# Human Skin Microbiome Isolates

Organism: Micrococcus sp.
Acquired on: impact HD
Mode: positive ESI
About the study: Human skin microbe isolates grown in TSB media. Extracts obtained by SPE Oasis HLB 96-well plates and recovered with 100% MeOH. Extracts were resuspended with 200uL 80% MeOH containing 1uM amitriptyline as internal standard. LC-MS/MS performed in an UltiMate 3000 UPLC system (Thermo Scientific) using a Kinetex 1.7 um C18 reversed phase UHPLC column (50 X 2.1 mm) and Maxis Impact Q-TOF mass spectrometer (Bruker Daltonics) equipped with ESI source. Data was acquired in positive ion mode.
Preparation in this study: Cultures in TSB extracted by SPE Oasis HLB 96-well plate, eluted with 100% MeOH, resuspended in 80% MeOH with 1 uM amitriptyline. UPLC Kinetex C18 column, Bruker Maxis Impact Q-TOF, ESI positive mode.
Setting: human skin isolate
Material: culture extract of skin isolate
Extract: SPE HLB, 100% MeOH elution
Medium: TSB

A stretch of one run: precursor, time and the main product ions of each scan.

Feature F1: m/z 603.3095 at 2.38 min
70.029/14%
127.059/14%
136.049/17%
147.052/18%
155.058/15%
169.111/15%
197.109/23%
244.113/100%
245.114/14%
603.312/20%

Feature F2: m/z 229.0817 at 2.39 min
70.030/3%
115.026/7%
125.044/22%
142.041/6%
153.078/6%
168.047/4%
181.076/43%
183.071/100%
184.074/8%
229.081/4%

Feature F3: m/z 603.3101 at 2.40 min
70.030/11%
127.060/13%
147.051/23%
155.057/18%
169.111/13%
171.053/15%
197.109/19%
244.113/100%
245.116/16%
603.312/20%

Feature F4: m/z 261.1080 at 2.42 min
70.030/10%
98.944/15%
103.024/12%
110.042/9%
116.041/9%
120.053/100%
160.089/10%
170.046/20%
170.074/8%
187.101/12%

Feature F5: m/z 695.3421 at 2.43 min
127.060/60%
155.057/76%
171.054/54%
187.087/77%
189.067/51%
242.098/48%
286.125/44%
357.169/83%
454.225/81%
695.345/100%

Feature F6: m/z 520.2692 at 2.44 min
70.030/58%
127.059/46%
129.075/62%
143.093/43%
155.057/74%
171.054/97%
183.127/100%
189.067/41%
314.159/53%
430.223/65%

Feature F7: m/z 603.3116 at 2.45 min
70.030/12%
136.050/11%
147.052/18%
155.058/11%
169.112/14%
171.055/16%
197.108/20%
244.113/100%
245.117/13%
603.312/17%

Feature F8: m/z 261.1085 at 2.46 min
70.030/9%
86.028/11%
98.945/20%
103.023/11%
110.041/14%
120.053/100%
160.088/9%
170.047/13%
170.074/9%
187.101/12%

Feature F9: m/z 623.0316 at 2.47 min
331.943/13%
393.963/26%
413.971/15%
415.965/14%
455.983/20%
475.989/24%
477.985/38%
540.004/100%
558.016/34%
623.031/86%

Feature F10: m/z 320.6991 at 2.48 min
70.030/24%
72.046/33%
86.063/48%
120.053/28%
127.059/80%
155.057/100%
169.110/37%
175.097/57%
185.142/29%
226.138/16%

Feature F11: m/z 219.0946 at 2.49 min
91.022/9%
98.945/23%
103.024/27%
113.005/20%
116.958/11%
120.053/100%
121.056/5%
128.032/10%
134.970/8%
146.072/24%

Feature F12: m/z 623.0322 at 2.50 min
331.944/13%
393.963/23%
413.970/16%
415.966/15%
455.983/20%
475.990/23%
477.985/38%
540.004/100%
558.015/31%
623.032/79%

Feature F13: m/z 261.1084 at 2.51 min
86.028/20%
98.944/11%
103.023/10%
107.020/15%
114.026/24%
120.053/100%
136.050/21%
170.046/67%
190.102/17%
261.109/12%

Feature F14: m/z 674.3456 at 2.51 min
147.051/6%
155.058/6%
187.087/7%
233.112/9%
244.113/100%
245.116/14%
261.108/8%
504.242/30%
505.246/10%
674.348/6%

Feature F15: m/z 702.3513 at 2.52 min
70.030/42%
127.059/50%
155.058/91%
171.055/42%
187.087/100%
189.067/42%
244.112/100%
245.099/45%
415.176/77%
702.349/52%

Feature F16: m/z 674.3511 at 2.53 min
70.030/5%
147.052/12%
155.058/5%
187.088/5%
233.111/14%
244.113/100%
245.116/13%
261.109/7%
504.242/16%
505.245/6%

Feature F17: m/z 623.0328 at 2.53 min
331.943/12%
393.964/22%
413.971/15%
415.966/13%
455.982/19%
475.989/22%
477.985/40%
540.004/100%
558.015/34%
623.032/85%

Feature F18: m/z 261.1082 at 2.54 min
86.027/13%
98.944/10%
103.025/14%
107.019/14%
110.042/11%
114.026/17%
120.053/100%
136.049/15%
170.047/54%
261.109/14%

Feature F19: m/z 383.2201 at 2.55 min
70.030/12%
86.064/8%
116.042/10%
127.060/60%
155.058/100%
156.060/10%
173.070/8%
183.128/17%
240.154/11%
268.152/11%

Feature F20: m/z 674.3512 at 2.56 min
127.059/9%
147.052/13%
155.058/11%
187.087/8%
189.067/7%
233.112/13%
244.113/100%
245.116/14%
261.109/8%
504.242/15%

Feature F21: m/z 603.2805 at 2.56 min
70.030/24%
147.052/56%
155.058/20%
171.054/42%
183.128/100%
211.126/53%
219.062/32%
247.059/23%
260.145/27%
357.203/73%

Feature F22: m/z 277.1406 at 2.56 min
91.022/13%
107.019/56%
114.063/5%
119.021/18%
121.037/6%
126.065/5%
136.050/100%
148.051/5%
171.090/17%
204.119/13%

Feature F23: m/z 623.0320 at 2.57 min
331.943/13%
393.963/25%
413.970/15%
415.967/14%
455.982/19%
475.989/25%
477.985/41%
540.004/100%
558.015/33%
623.031/89%

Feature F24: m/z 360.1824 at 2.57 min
70.030/65%
84.048/10%
110.042/10%
116.042/54%
120.053/100%
121.056/10%
129.076/18%
217.115/92%
218.117/9%
263.125/69%

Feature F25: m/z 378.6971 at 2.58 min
70.029/30%
84.048/35%
110.042/99%
120.053/25%
129.075/83%
155.058/24%
166.039/39%
223.137/22%
251.134/38%
263.124/100%

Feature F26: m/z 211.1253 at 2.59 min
70.030/37%
86.064/23%
98.029/21%
114.063/16%
138.102/56%
153.042/18%
154.050/100%
155.131/16%
183.128/31%
211.126/47%

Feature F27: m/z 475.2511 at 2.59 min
70.030/28%
116.042/30%
136.049/62%
169.111/60%
197.108/66%
233.112/100%
234.115/20%
261.109/56%
279.121/35%
376.177/16%

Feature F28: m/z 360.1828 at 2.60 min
70.030/68%
84.048/9%
86.064/10%
116.042/54%
120.053/81%
129.075/10%
217.115/100%
218.119/13%
245.110/10%
263.124/53%

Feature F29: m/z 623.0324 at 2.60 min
331.943/11%
393.963/22%
413.970/14%
415.966/13%
455.982/19%
475.989/24%
477.985/40%
540.004/100%
558.015/34%
623.031/92%

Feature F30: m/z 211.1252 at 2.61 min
70.029/38%
86.064/30%
98.029/31%
114.062/12%
138.102/52%
153.042/18%
154.050/100%
155.131/17%
183.128/28%
211.125/39%

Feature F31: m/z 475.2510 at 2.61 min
70.030/29%
116.042/27%
136.050/62%
169.111/57%
197.109/57%
233.111/100%
234.115/21%
261.108/44%
279.120/32%
376.179/17%

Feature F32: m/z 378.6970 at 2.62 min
70.030/23%
84.048/30%
110.042/96%
120.053/29%
129.076/84%
166.039/39%
226.101/24%
234.107/30%
251.135/44%
263.124/100%

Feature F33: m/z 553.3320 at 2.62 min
70.030/7%
127.059/5%
147.052/21%
171.054/5%
183.129/16%
211.126/25%
227.085/6%
244.113/100%
245.116/15%
553.332/9%

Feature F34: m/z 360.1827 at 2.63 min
70.030/66%
86.063/12%
116.042/60%
120.053/81%
129.076/12%
155.059/11%
217.116/100%
218.117/12%
229.137/19%
263.125/31%

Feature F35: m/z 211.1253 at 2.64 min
70.030/45%
86.064/24%
98.029/32%
114.062/14%
138.102/50%
153.042/17%
154.050/100%
155.130/15%
183.128/30%
211.125/40%

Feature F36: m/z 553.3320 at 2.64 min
70.030/10%
127.060/8%
147.052/24%
155.058/10%
171.054/9%
183.128/18%
211.126/29%
244.113/100%
245.116/16%
553.332/9%

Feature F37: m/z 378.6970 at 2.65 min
70.030/31%
84.048/34%
110.042/94%
120.053/30%
129.075/89%
166.038/42%
234.107/23%
235.103/20%
251.135/39%
263.124/100%

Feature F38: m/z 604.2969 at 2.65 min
70.030/46%
86.027/45%
120.053/39%
127.059/57%
129.075/49%
143.056/39%
155.057/65%
171.054/100%
189.067/47%
261.109/33%

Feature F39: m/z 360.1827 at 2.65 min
70.030/64%
86.064/8%
116.042/43%
120.053/91%
129.075/12%
217.115/100%
218.119/19%
229.137/21%
245.113/9%
263.124/32%

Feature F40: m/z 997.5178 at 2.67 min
314.160/28%
346.141/10%
363.170/11%
474.206/59%
475.208/14%
571.262/11%
656.353/17%
684.348/85%
685.350/31%
997.516/100%

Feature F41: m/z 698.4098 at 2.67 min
155.058/23%
171.054/23%
183.128/47%
211.125/60%
217.100/68%
268.151/26%
312.180/100%
318.155/43%
482.292/23%
528.300/49%

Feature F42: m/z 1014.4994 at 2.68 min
245.081/6%
613.263/7%
646.323/16%
658.286/9%
726.352/7%
882.445/11%
950.498/14%
951.502/7%
997.471/7%
1014.499/100%

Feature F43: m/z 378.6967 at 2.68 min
70.030/50%
84.048/47%
110.042/100%
120.053/52%
129.076/96%
143.093/36%
166.038/42%
234.108/37%
251.135/49%
263.124/95%

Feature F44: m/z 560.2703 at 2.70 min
70.030/14%
120.053/20%
141.077/29%
155.058/10%
169.075/41%
171.054/11%
245.098/100%
246.100/14%
316.154/8%
392.173/10%

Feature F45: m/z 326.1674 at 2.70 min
70.030/9%
84.048/7%
103.024/12%
116.042/16%
120.053/100%
121.056/9%
129.075/49%
136.050/16%
226.138/21%
279.121/10%

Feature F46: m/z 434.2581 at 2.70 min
70.030/25%
120.053/23%
129.076/26%
147.052/42%
155.057/20%
169.110/28%
175.097/21%
181.076/26%
244.113/100%
428.256/51%

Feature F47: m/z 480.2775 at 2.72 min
70.030/11%
127.060/20%
155.058/100%
156.061/10%
183.128/63%
240.154/20%
252.119/26%
337.213/46%
338.216/12%
365.209/16%

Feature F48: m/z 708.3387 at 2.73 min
86.064/44%
155.058/33%
171.054/32%
189.066/31%
212.085/100%
550.762/99%
551.263/69%
551.763/28%
679.290/45%
706.426/34%

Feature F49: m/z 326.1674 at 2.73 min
84.048/10%
103.024/9%
116.042/16%
120.053/100%
121.056/8%
129.075/49%
136.050/18%
226.138/22%
279.120/9%
320.149/10%

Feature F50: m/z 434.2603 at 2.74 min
70.030/41%
116.042/25%
120.053/64%
129.076/100%
141.077/35%
147.052/34%
169.075/43%
244.113/77%
245.114/25%
302.138/39%

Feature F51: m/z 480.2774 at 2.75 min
70.030/17%
127.060/23%
155.058/100%
156.061/11%
183.128/58%
240.154/17%
252.118/24%
337.213/35%
338.216/11%
365.209/13%

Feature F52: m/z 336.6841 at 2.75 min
70.030/43%
116.042/94%
120.053/20%
185.082/24%
239.134/100%
242.109/41%
256.161/27%
283.174/34%
285.190/33%
313.186/45%

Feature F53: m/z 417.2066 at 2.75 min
70.030/13%
116.042/13%
120.053/23%
127.060/100%
143.056/9%
155.057/94%
156.060/9%
171.054/13%
211.125/24%
302.157/20%

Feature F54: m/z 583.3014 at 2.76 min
86.064/35%
127.059/46%
129.075/41%
143.056/45%
155.058/56%
171.054/100%
183.128/45%
189.067/34%
496.757/37%
555.286/62%

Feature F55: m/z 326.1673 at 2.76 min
70.030/22%
116.042/15%
120.053/100%
129.076/39%
136.049/13%
147.051/20%
169.110/16%
185.146/14%
226.137/22%
244.113/30%

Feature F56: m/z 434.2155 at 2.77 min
70.030/25%
84.048/15%
110.042/53%
120.053/17%
129.076/57%
176.097/13%
251.135/15%
263.124/100%
264.127/18%
434.216/12%

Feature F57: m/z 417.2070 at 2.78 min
70.030/16%
86.027/9%
116.042/13%
120.053/20%
127.060/100%
128.063/9%
155.058/91%
156.061/8%
171.054/10%
302.156/13%

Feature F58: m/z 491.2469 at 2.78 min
70.030/40%
136.050/42%
183.128/42%
201.104/20%
211.125/39%
233.112/53%
261.108/31%
263.124/100%
264.127/22%
279.120/25%

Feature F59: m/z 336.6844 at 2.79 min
70.029/42%
116.042/100%
120.053/32%
127.059/22%
239.134/84%
242.109/40%
256.161/36%
283.174/30%
285.191/32%
313.185/50%

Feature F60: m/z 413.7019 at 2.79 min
70.030/10%
110.042/9%
116.042/12%
120.053/17%
127.060/62%
155.057/100%
171.054/8%
263.124/16%
274.141/7%
302.144/10%
